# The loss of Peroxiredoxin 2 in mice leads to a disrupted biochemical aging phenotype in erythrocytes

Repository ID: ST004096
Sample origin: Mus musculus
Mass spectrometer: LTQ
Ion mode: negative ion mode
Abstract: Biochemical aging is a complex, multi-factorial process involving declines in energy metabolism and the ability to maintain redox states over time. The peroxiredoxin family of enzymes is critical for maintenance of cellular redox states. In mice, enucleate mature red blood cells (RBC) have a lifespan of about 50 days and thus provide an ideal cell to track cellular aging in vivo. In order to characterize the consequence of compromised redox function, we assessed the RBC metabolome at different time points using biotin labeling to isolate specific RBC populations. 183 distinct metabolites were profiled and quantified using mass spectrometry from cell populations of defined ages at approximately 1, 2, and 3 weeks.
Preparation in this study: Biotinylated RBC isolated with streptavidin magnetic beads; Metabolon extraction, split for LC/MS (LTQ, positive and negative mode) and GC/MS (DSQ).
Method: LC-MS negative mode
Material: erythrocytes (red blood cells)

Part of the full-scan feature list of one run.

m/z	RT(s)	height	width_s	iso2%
889.3	373	2.9e3	7	-
771.7	373	2.7e3	6	-
390.7	373	2.5e3	4	-
479.5	373	2.2e3	3	-
378.5	373	1.8e3	5	-
308.3	373	1.6e3	5	-
339.4	374	1.0e4	3	-
788.9	374	7.0e3	4	-
720.9	374	6.3e3	6	-
385.6	374	6.1e3	3	-
585.1	374	5.6e3	3	-
329.6	374	5.6e3	3	-
838.1	374	4.7e3	6	-
386.8	374	4.4e3	5	-
400.8	374	3.8e3	6	-
368.3	374	2.0e3	4	-
868.1	374	6.4e3	9	-
883.2	374	5.0e3	3	-
894.2	374	3.8e3	6	-
583.5	374	3.7e3	4	-
929.5	374	2.2e3	3	-
321.4	374	1.4e3	7	-
506.0	375	1.1e4	2	-
324.4	375	8.1e3	3	-
871.2	375	7.2e3	3	-
399.0	375	6.6e3	4	-
849.2	375	5.0e3	8	-
636.7	375	4.9e3	3	-
394.3	375	4.1e3	4	-
810.4	375	3.8e3	11	-
908.1	375	3.4e3	5	-
830.3	375	3.1e3	3	-
509.0	375	3.0e3	3	-
369.4	375	2.9e3	8	-
437.4	375	2.8e3	3	-
683.6	375	2.6e3	6	-
651.5	375	2.5e3	3	-
593.7	375	2.3e3	2	-
387.6	375	2.1e3	7	-
391.4	375	2.0e3	4	-
367.7	375	2.0e3	3	-
676.5	375	1.9e3	4	-
865.6	375	7.6e3	4	-
399.9	375	6.4e3	3	-
595.1	375	5.5e3	2	-
534.5	375	4.8e3	3	-
689.7	375	4.3e3	4	-
441.3	375	3.9e3	4	-
692.8	375	3.2e3	3	-
453.4	375	3.0e3	4	-
696.6	375	2.7e3	4	-
711.1	375	2.4e3	2	-
896.1	375	2.3e3	5	-
892.3	375	1.9e3	4	-
276.4	375	1.9e3	3	-
893.3	375	1.9e3	4	-
726.6	375	1.7e3	5	-
750.5	375	6.8e3	6	-
607.0	375	6.3e3	4	-
344.0	375	5.3e3	3	-
817.4	375	5.1e3	3	-
920.1	375	3.9e3	3	-
707.9	375	3.4e3	3	-
377.0	375	2.4e3	2	-
388.9	375	2.0e3	3	-
928.2	375	1.9e3	3	-
654.4	375	1.9e3	3	-
931.5	375	1.4e3	7	-
547.8	375	1.0e3	3	-
464.3	376	1.2e4	3	-
425.3	376	1.0e4	2	-
709.1	376	6.4e3	2	-
809.6	376	4.2e3	6	-
300.3	376	4.1e3	3	-
681.1	376	3.9e3	3	-
949.8	376	3.0e3	3	-
780.5	376	3.0e3	5	-
700.5	376	1.9e3	5	-
238.2	376	1.5e3	7	-
456.6	376	1.4e3	6	-
769.6	376	1.3e3	2	-
294.1	376	1.1e3	2	-
542.1	376	1.2e4	2	-
844.1	376	1.2e4	5	-
338.9	376	2.6e3	2	-
472.4	376	1.2e3	4	-
819.3	377	8.2e3	5	-
326.5	377	2.8e3	3	-
240.3	377	2.1e3	4	-
627.9	377	2.1e3	3	-
818.2	377	9.8e3	4	-
330.7	377	7.5e3	2	-
888.1	377	2.5e3	2	-
828.4	377	1.9e3	4	-
800.1	377	1.8e3	3	-
423.1	378	1.2e3	4	-
242.9	378	1.2e4	3	-
502.6	378	2.9e3	3	-
430.1	378	1.4e3	4	-
156.1	378	1.1e3	2	-
